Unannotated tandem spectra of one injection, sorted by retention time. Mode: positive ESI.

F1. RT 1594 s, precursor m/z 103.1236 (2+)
mass_to_charge = np.array([69.0707,86.0972])
y = np.array([9,100])

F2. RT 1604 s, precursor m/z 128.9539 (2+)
mass_to_charge = np.array([61.9748,62.9826,75.1484,78.4144,78.5365,85.7638,89.7703,121.7798,128.9538,132.2028])
y = np.array([1,19,1,1,1,1,1,1,100,1])

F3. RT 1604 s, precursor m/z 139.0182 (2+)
mass_to_charge = np.array([56.9656,69.6002,72.4130,72.4175,78.8722,78.9251,86.3553,109.8770,131.5582,153.4467])
y = np.array([100,22,23,20,28,26,21,20,23,32])

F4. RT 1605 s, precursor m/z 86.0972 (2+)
mass_to_charge = np.array([54.1230,58.9315,69.0707,69.4243,72.7629,77.9358,78.7535,78.7968,86.0972])
y = np.array([1,1,5,1,1,1,1,1,100])

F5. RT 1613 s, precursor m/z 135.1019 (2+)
mass_to_charge = np.array([73.0658,75.0051,78.2144,78.3663,78.4179,81.9342,81.9580,86.3565,107.8692,132.2965])
y = np.array([100,26,27,25,25,30,24,32,24,28])

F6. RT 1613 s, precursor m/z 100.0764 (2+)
mass_to_charge = np.array([55.0552,56.0504,72.2260,72.3759,75.4403,78.8111,82.0659,83.0861,100.0763,107.8691])
y = np.array([2,10,1,1,1,2,2,2,100,1])

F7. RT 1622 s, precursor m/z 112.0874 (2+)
mass_to_charge = np.array([68.0503,83.0611,95.0610,112.0874])
y = np.array([7,8,100,34])

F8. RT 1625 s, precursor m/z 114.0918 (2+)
mass_to_charge = np.array([64.4164,69.0707,72.5084,72.6684,78.9461,79.0554,79.0598,96.0812,107.8802,114.0918])
y = np.array([1,5,1,1,1,9,1,4,1,100])

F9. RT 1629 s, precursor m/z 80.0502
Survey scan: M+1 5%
mass_to_charge = np.array([53.0395,80.0502])
y = np.array([2,100])

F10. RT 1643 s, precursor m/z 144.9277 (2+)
mass_to_charge = np.array([62.9300,72.6575,77.9349,86.3547,96.2164,104.4997,107.8695,121.9664,144.9276,153.9487])
y = np.array([48,8,5,11,7,6,7,100,87,6])

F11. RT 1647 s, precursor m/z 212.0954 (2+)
mass_to_charge = np.array([58.0661,59.0499,72.0817,72.3941,88.0764,90.0919,123.0112,168.0691,212.0954])
y = np.array([6,1,4,1,1,3,4,1,100])

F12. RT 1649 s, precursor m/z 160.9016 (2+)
mass_to_charge = np.array([72.6168,75.7398,75.7443,79.0733,82.6266,86.3576,86.4253,96.2214,144.0809,160.9015])
y = np.array([2,3,3,2,2,3,3,3,9,100])

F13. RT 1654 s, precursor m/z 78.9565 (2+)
mass_to_charge = np.array([58.9320,63.9986,72.0247,75.1161,78.9564,81.9443,85.7591,86.3551,89.7412,94.0640])
y = np.array([15,40,15,15,100,14,14,14,14,14])

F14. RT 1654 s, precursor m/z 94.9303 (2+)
mass_to_charge = np.array([68.0503,72.2956,72.3076,75.4017,75.4148,75.4298,77.9390,78.7314,94.9302,109.6599])
y = np.array([10,2,3,2,2,2,3,2,100,2])

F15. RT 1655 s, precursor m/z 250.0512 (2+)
mass_to_charge = np.array([72.7447,75.7868,75.8733,77.9287,79.0855,82.6365,96.2098,154.0892,160.9670,250.0511])
y = np.array([4,4,4,5,4,4,4,4,49,100])

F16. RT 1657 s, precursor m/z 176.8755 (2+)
mass_to_charge = np.array([75.1574,75.1938,75.1987,78.4722,78.4974,78.5026,81.9974,82.0299,85.8000,176.8755])
y = np.array([1,1,1,1,1,1,1,1,1,100])

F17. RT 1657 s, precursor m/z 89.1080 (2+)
mass_to_charge = np.array([72.0816])
y = np.array([100])

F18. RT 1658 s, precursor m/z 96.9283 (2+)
mass_to_charge = np.array([77.9280,79.0208,85.7835,86.3485,90.1701,90.2712,90.8252,96.9283,102.7277,107.8586])
y = np.array([9,6,5,6,6,5,5,100,6,6])

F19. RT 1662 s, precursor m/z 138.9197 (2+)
mass_to_charge = np.array([56.9657,58.9305,75.6538,77.9358,78.9079,86.3183,90.3348,94.9302,107.8696,154.0961])
y = np.array([76,21,19,29,19,18,25,100,23,29])

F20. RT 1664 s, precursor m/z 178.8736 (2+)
mass_to_charge = np.array([72.9131,75.9755,76.0483,77.9359,79.3748,82.7837,90.8482,101.8240,107.8705,178.8736])
y = np.array([1,1,2,1,1,2,1,1,2,100])

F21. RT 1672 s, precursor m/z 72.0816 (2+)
mass_to_charge = np.array([55.0552,55.9748,66.7301,66.7724,66.8505,69.6508,72.0816,77.9390,78.7311,86.3597])
y = np.array([1,1,1,1,1,1,100,1,1,1])

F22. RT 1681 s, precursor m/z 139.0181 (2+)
mass_to_charge = np.array([56.9658,72.6800,75.8063,77.9316,79.0686,79.1334,82.6213,99.6195,154.0998,154.1336])
y = np.array([100,31,30,28,24,27,25,24,25,24])

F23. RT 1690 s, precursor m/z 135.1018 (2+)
mass_to_charge = np.array([54.1246,73.0656,75.1073,78.3351,78.4060,78.4313,78.4525,85.6171,86.3613,96.2213])
y = np.array([15,100,17,22,18,17,16,18,18,17])

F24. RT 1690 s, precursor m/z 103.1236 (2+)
mass_to_charge = np.array([69.0707,86.0972])
y = np.array([7,100])

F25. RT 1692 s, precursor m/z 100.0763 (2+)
mass_to_charge = np.array([55.0550,56.0504,72.2306,72.2684,75.3346,78.6433,78.7763,82.0657,83.0863,100.0762])
y = np.array([3,13,1,1,2,1,1,4,2,100])

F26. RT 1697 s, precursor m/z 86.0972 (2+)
mass_to_charge = np.array([66.5931,69.0707,69.3032,69.4413,72.2412,72.2551,72.2892,77.9408,78.6609,86.0972])
y = np.array([1,7,1,1,1,1,1,1,1,100])

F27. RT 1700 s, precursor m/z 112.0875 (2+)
mass_to_charge = np.array([68.0502,83.0611,95.0610,112.0874])
y = np.array([7,8,100,33])

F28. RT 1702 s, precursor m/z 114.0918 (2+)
mass_to_charge = np.array([69.0708,72.2438,72.2484,77.9309,78.6623,78.7153,79.0549,86.3493,96.0814,114.0918])
y = np.array([6,1,1,1,1,1,7,1,5,100])

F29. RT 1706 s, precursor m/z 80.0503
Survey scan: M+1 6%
mass_to_charge = np.array([53.0396,80.0503])
y = np.array([2,100])

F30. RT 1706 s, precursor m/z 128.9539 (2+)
mass_to_charge = np.array([62.9827,69.5768,75.3887,75.4894,78.7373,78.9284,109.7319,128.9538,131.5282,141.2834])
y = np.array([18,2,2,3,2,3,3,100,3,3])

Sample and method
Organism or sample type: Homo sapiens
Mass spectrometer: Thermo Q Exactive HF hybrid Orbitrap
Run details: clinical group: peanut allergic; time: infancy; material: feces; chromatography: HILIC; SeQuant ZIC-pHILIC (150 x 2.1 mm,5um); allergic infant: Allergic infant
Data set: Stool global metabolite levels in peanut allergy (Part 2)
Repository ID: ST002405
